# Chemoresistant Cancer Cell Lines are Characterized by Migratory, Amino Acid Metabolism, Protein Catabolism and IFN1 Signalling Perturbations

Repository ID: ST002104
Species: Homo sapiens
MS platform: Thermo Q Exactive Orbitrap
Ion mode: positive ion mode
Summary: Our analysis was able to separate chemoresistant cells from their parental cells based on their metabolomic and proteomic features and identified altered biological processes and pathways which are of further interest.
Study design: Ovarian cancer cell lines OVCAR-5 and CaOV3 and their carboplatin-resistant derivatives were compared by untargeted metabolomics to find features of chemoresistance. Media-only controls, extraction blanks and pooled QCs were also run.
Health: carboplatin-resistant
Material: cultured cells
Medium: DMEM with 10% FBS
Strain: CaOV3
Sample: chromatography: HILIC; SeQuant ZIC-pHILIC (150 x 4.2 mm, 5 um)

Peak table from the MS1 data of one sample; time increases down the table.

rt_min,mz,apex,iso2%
6.98,686.5701,1.1e6,-
6.98,256.1653,9.4e5,-
6.99,593.6422,5.5e6,-
6.99,331.2539,1.8e6,-
6.99,195.1229,1.8e6,-
6.99,773.5037,1.3e6,-
6.99,862.4355,9.4e5,-
7.01,680.5728,2.5e6,-
7.01,498.4020,1.9e6,-
7.02,724.5685,1.6e6,-
7.02,499.4055,1.0e6,-
7.02,461.6846,1.0e6,-
7.02,678.5765,9.2e5,-
7.04,276.7279,1.8e6,-
7.04,524.2984,1.5e6,-
7.04,113.3348,1.3e6,-
7.04,450.3207,1.0e6,-
7.05,272.2334,3.1e6,-
7.05,351.2504,2.4e6,-
7.05,344.2793,1.9e6,-
7.05,227.6771,1.7e6,-
7.05,243.0877,1.2e6,-
7.05,249.1573,1.0e6,-
7.05,322.8671,1.0e6,-
7.05,300.2895,9.1e5,-
7.07,100.1124,2.0e6,-
7.07,461.8573,1.9e6,-
7.07,905.6778,1.2e6,-
7.07,231.1704,1.0e6,-
7.07,100.1092,8.9e5,-
7.08,168.1231,4.6e6,-
7.08,510.1370,4.1e6,-
7.08,274.1073,3.7e6,-
7.08,239.1389,3.5e6,-
7.08,209.1650,3.2e6,-
7.08,202.0867,2.3e6,-
7.08,354.1448,2.1e6,-
7.08,190.0898,2.0e6,-
7.08,201.1125,1.7e6,-
7.08,120.0809,1.5e6,-
7.08,216.1596,1.4e6,-
7.08,155.1180,1.2e6,-
7.08,354.0795,1.0e6,-
7.10,161.0710,2.6e6,-
7.10,91.0545,2.0e6,-
7.10,726.1454,1.9e6,-
7.10,186.1126,1.8e6,-
7.10,374.1713,1.6e6,-
7.10,529.3585,1.2e6,-
7.10,174.1126,1.2e6,-
7.11,211.1078,5.5e6,-
7.11,105.0337,4.9e6,-
7.11,252.1443,4.8e6,-
7.11,545.2069,4.1e6,-
7.11,413.2889,4.0e6,-
7.11,123.0677,3.8e6,-
7.11,393.2605,3.7e6,-
7.11,235.1177,3.6e6,-
7.11,243.1339,3.6e6,-
7.11,217.1073,3.6e6,-
7.11,236.1857,3.4e6,-
7.11,372.2487,3.1e6,-
7.11,222.0795,2.5e6,-
7.11,219.1592,2.4e6,-
7.11,136.0617,2.4e6,-
7.11,160.0970,2.3e6,-
7.11,652.1527,2.3e6,-
7.11,118.0652,2.0e6,-
7.11,188.1282,1.7e6,-
7.11,144.1021,1.7e6,-
7.11,380.1732,1.5e6,-
7.11,203.1392,1.5e6,-
7.11,174.0221,1.4e6,-
7.11,229.1549,1.4e6,-
7.11,228.1230,1.4e6,-
7.13,150.0586,5.2e6,-
7.13,168.0897,3.9e6,-
7.13,314.1170,3.4e6,-
7.13,161.0922,3.1e6,-
7.13,237.1346,2.9e6,-
7.13,138.0551,2.4e6,-
7.13,226.0037,2.1e6,-
7.13,247.1078,2.1e6,-
7.13,172.0969,1.8e6,-
7.13,139.0979,1.6e6,-
7.13,178.0533,1.1e6,-
7.14,85.0284,3.8e6,-
7.14,128.0707,3.4e6,-
7.14,97.0398,2.4e6,-
7.14,355.0178,1.9e6,-
7.14,273.0904,1.3e6,-
7.14,164.0819,1.1e6,-
7.14,516.1157,1.1e6,-
7.14,114.0552,9.3e5,-
7.16,290.1024,3.5e6,-
7.16,810.1802,2.2e6,-
7.16,199.9882,1.6e6,-
7.17,355.1112,2.1e6,-
7.17,205.0644,2.0e6,-
7.17,377.0452,1.5e6,-
7.17,470.1053,1.4e6,-
7.17,502.0992,1.4e6,-
7.17,746.6041,1.3e6,-
7.17,187.0967,1.1e6,-
7.19,206.0482,2.2e6,-
7.19,166.0500,1.0e6,-
7.19,352.0640,9.6e5,-
7.19,589.6453,9.4e5,-
7.19,202.1804,9.2e5,-
7.20,599.4019,3.3e6,-
7.22,131.0163,2.1e6,-
7.22,177.0411,1.4e6,-
7.22,323.1060,1.4e6,-
7.24,285.0904,2.5e6,-
7.24,146.0813,1.9e6,-
7.24,250.0935,1.6e6,-
7.25,130.0864,2.5e6,-
7.25,127.0500,1.2e6,-
7.25,170.0927,1.1e6,-
7.27,229.1182,2.7e6,-
7.27,197.1036,2.5e6,-
7.27,579.9689,1.8e6,-
7.27,116.0708,1.8e6,-
7.27,180.0448,1.5e6,-
7.27,178.0335,1.1e6,-
7.28,254.1023,8.9e5,-
7.30,335.1060,2.6e6,-
7.30,581.9671,1.7e6,-
7.30,1097.9971,9.2e5,-
7.31,136.0758,1.2e6,-
7.31,300.2040,1.1e6,-
7.31,206.0929,1.0e6,-
7.33,911.2429,2.3e6,-
7.33,162.9846,9.8e5,-
7.34,224.0224,3.6e6,-
7.34,206.9960,2.1e6,-
7.34,297.0905,1.4e6,-
7.34,620.9923,1.0e6,-
7.36,160.0427,5.3e6,-
7.36,517.0404,3.2e6,-
7.36,519.0397,2.2e6,-
7.36,520.0413,2.1e6,42
7.36,276.1960,1.3e6,-
7.36,1097.0032,1.1e6,-
7.36,160.0362,9.2e5,-
7.37,759.5709,1.4e6,-
7.37,132.9648,1.3e6,-
7.37,387.2489,1.1e6,-
7.37,667.2127,1.0e6,-
7.37,114.0374,8.9e5,-
7.39,518.0439,3.5e6,-
7.40,619.9873,1.7e6,-
7.40,149.0232,9.1e5,-
7.42,478.1078,3.6e6,-
7.42,302.1232,9.4e5,-
7.43,621.9861,2.0e6,-
7.45,140.0820,2.3e6,-
7.45,174.0585,1.3e6,-
7.46,788.6093,1.1e6,-
7.46,479.1111,1.1e6,-
7.48,591.6435,3.0e6,-
7.48,147.0765,2.6e6,-
7.49,595.6399,1.8e6,-
7.49,682.5731,1.3e6,-
7.49,244.1548,9.0e5,-
7.51,593.6416,2.6e6,-
7.51,680.5725,1.0e6,-
7.52,500.7132,3.1e6,-
7.52,416.7790,1.3e6,-
7.52,100.1121,1.2e6,-
7.52,589.6460,9.5e5,-
7.54,158.0813,1.6e6,-
7.54,233.0921,1.5e6,-
7.54,224.1281,1.0e6,-
7.55,154.0500,1.5e6,-
7.57,289.0920,4.5e6,-
7.57,209.1029,1.0e6,-
7.57,229.1552,9.8e5,-
7.58,232.0665,1.9e6,-
7.60,311.0738,1.8e6,-
7.60,150.0343,1.4e6,-
7.60,374.7500,1.1e6,-
7.60,285.8166,1.1e6,-
7.60,370.7526,8.7e5,-
7.61,139.0503,2.6e6,-
7.61,170.0534,2.4e6,-
7.61,121.0397,1.7e6,-
7.61,144.9616,1.3e6,-
7.61,224.0587,1.3e6,-
7.61,235.9253,1.2e6,-
7.61,324.8657,1.1e6,-
7.61,356.2799,9.6e5,-
7.63,288.2533,1.5e6,-
7.63,134.0813,1.1e6,-
7.63,322.8671,1.0e6,-
7.63,412.7825,9.5e5,-
7.63,214.1000,9.0e5,-
7.64,232.2050,2.2e6,-
7.64,327.8464,1.5e6,-
7.64,503.7140,1.1e6,-
7.64,166.0864,1.1e6,-
7.66,417.7748,3.8e6,-
7.66,232.0559,1.8e6,-
7.66,202.1073,1.3e6,-
7.67,144.9703,1.7e6,-
7.67,275.0568,1.7e6,-
7.67,151.0970,8.7e5,-
7.69,144.9940,2.0e6,-
7.69,192.1387,1.5e6,-
7.69,324.8257,1.4e6,-
7.69,275.0816,1.3e6,-
7.69,286.1037,1.2e6,-
7.69,212.0845,1.1e6,-
7.69,322.8277,1.0e6,-
7.69,92.0586,9.0e5,-
7.70,243.1031,1.3e6,-
7.72,137.0459,5.5e6,-
7.72,273.0579,3.5e6,-
7.72,195.0817,3.4e6,-
7.72,232.2401,2.2e6,-
7.72,364.9634,1.8e6,-
7.72,351.2503,1.2e6,-
7.74,452.8930,4.3e6,-
7.74,275.0275,3.4e6,-
7.74,124.0758,3.2e6,-
7.74,365.9582,1.9e6,-
7.74,180.1022,1.7e6,-
7.75,100.1121,1.6e6,-
7.75,102.0913,1.6e6,-
7.75,541.8255,1.4e6,-
7.75,145.0017,1.2e6,-
7.77,450.8947,4.1e6,-
7.77,170.1052,4.0e6,-
7.77,300.0401,2.0e6,-
7.77,212.1054,1.6e6,-
7.77,701.4916,1.5e6,-
7.77,758.5668,1.3e6,-
7.77,139.0867,1.3e6,-
7.77,232.1036,1.3e6,-
7.77,152.0772,1.3e6,-
7.77,95.0605,1.0e6,-
7.77,142.0863,1.0e6,-
7.78,396.2490,5.2e6,-
7.78,283.1034,4.7e6,-
7.78,170.1366,2.8e6,-
7.78,454.8906,1.8e6,-
7.78,396.1810,1.8e6,-
7.78,146.9859,1.5e6,-
7.78,138.0546,1.5e6,-
7.78,173.0881,9.8e5,-
7.80,616.4068,3.2e6,-
7.81,637.3844,2.0e6,-
7.81,147.9780,1.2e6,-
7.81,617.4017,1.2e6,-
7.83,144.1019,2.4e6,-
7.84,102.0916,2.6e6,-
7.84,151.0585,1.0e6,-
7.86,398.1798,1.6e6,-
7.87,85.0257,2.9e6,-
7.87,475.3253,1.5e6,-
7.89,173.0807,4.9e6,-
7.89,100.1123,2.7e6,-
7.92,232.0612,5.2e6,-
7.92,232.2406,3.1e6,-
7.93,482.2147,2.5e6,-
7.93,324.8656,1.3e6,-
7.95,399.1273,1.4e6,-
7.96,238.9146,1.5e6,-
7.96,351.2508,1.2e6,-
7.96,154.0612,1.2e6,-
7.96,595.6399,1.0e6,-
7.98,113.0711,3.4e6,-
7.98,102.0551,3.3e6,-
7.98,235.9253,1.2e6,-
7.98,340.2811,9.9e5,-
7.99,167.0816,1.5e6,-
7.99,190.1077,1.3e6,-
7.99,227.1875,9.4e5,-
7.99,374.2365,9.1e5,-
8.01,281.8198,2.8e6,-
8.02,356.2792,1.0e6,-
8.02,374.7493,9.7e5,-
8.05,222.1234,3.3e6,-
8.05,312.1303,3.2e6,-
8.05,162.0549,1.2e6,-
8.05,136.0757,1.1e6,-
8.07,151.0618,2.4e6,-
8.07,114.0915,8.8e5,-
8.08,227.1027,9.2e5,-
8.10,373.2331,3.7e6,-
8.10,414.7808,1.9e6,-
8.10,327.8467,1.8e6,-
8.10,761.5866,1.1e6,-
8.11,158.0813,2.1e6,-
8.11,229.2719,9.7e5,-
8.13,410.1383,1.7e6,-
8.13,263.0848,1.3e6,-
8.13,247.1440,1.2e6,-
8.13,331.2542,9.9e5,-
8.14,284.2948,1.5e6,-
8.14,400.2442,1.3e6,-
8.16,206.0821,4.4e6,-
8.16,144.9590,1.6e6,-
8.16,372.7511,1.3e6,-
8.16,98.0238,1.1e6,-
8.16,344.0412,1.1e6,-
8.16,413.2880,9.4e5,-
8.19,144.9627,1.5e6,-
8.21,600.4049,1.3e6,-
8.22,228.0867,2.6e6,-
8.22,116.0708,1.4e6,-
8.22,288.2532,1.3e6,-
8.27,144.9927,2.5e6,-
8.28,141.1136,2.7e6,-
8.28,130.9666,2.7e6,-
8.28,203.1027,1.8e6,-
8.30,276.1958,1.5e6,-
8.30,145.0299,9.2e5,-
8.31,220.0828,5.4e6,-
8.31,328.8420,3.6e6,-
8.31,323.8508,2.8e6,-
8.31,196.8844,1.6e6,-
8.31,220.1360,1.5e6,-
8.31,412.7826,1.0e6,-
8.33,194.8858,5.3e6,-
8.33,416.7791,1.2e6,-
8.34,732.5523,1.2e6,-
8.36,112.0871,3.9e6,-
8.36,160.0969,2.0e6,-
8.36,146.9897,1.0e6,-
8.37,236.9171,4.9e6,-
8.37,283.8179,3.1e6,-
8.37,207.1130,3.1e6,-
8.37,113.0347,1.7e6,-
8.37,303.0337,1.0e6,-
8.39,150.1125,1.4e6,-
8.39,250.0510,1.2e6,-
8.40,144.9941,2.6e6,-
8.40,145.0022,1.9e6,-
8.40,146.9924,1.2e6,-
8.43,197.1286,3.3e6,-
8.43,293.1132,1.8e6,-
8.45,228.2686,5.1e6,-
8.45,350.1209,1.2e6,-
8.48,176.0378,4.2e6,-
8.48,276.7279,1.2e6,-
8.48,98.0237,1.1e6,-
8.48,472.3767,9.4e5,-
8.48,144.9348,8.7e5,-
8.49,162.0762,3.8e6,-
8.49,191.0486,3.1e6,-
8.49,162.1126,1.2e6,-
8.51,453.1882,2.1e6,-
8.51,149.0233,8.9e5,-
8.52,251.0776,4.3e6,-
8.52,244.0973,3.5e6,-
8.52,440.1488,1.4e6,-
8.52,239.1399,9.4e5,-
8.54,463.2090,3.4e6,-
8.54,209.1034,3.2e6,-
8.54,257.1131,2.6e6,-
8.54,341.7639,2.6e6,-
8.54,137.0460,1.7e6,-
8.54,433.2034,1.5e6,-
8.54,316.1364,1.0e6,-
8.54,462.3497,9.1e5,-
8.55,443.2239,2.2e6,-
8.55,233.9274,9.1e5,-
8.55,140.0378,8.9e5,-
8.57,137.0711,8.8e5,-
8.58,220.1001,4.2e6,-
8.58,355.1368,2.1e6,-
8.58,258.0738,1.8e6,-
8.60,224.1115,3.5e6,-
8.60,324.0918,3.3e6,-
8.60,469.1971,1.7e6,-
8.60,267.1736,1.3e6,-
8.60,165.0581,1.3e6,-
8.60,146.9926,1.1e6,-
8.62,98.0240,2.5e6,-
8.62,265.1757,2.0e6,-
8.62,144.9633,1.4e6,-
8.62,446.2175,1.2e6,-
8.63,214.0822,4.7e6,-
8.63,447.2144,3.2e6,-
8.63,88.0217,3.2e6,-
8.63,145.0046,1.6e6,-
8.63,300.2038,1.2e6,-
8.65,245.1180,2.7e6,-
8.65,158.1177,2.2e6,-
8.66,220.1467,2.3e6,-
8.66,147.0765,1.1e6,-
8.66,220.0284,1.1e6,-
8.68,220.0957,4.7e6,-
8.68,184.0969,4.1e6,-
8.68,574.2253,3.4e6,-
8.69,138.0343,4.6e6,-
8.69,112.0507,3.2e6,-
8.71,220.0768,1.2e6,-
8.72,481.1750,2.0e6,-
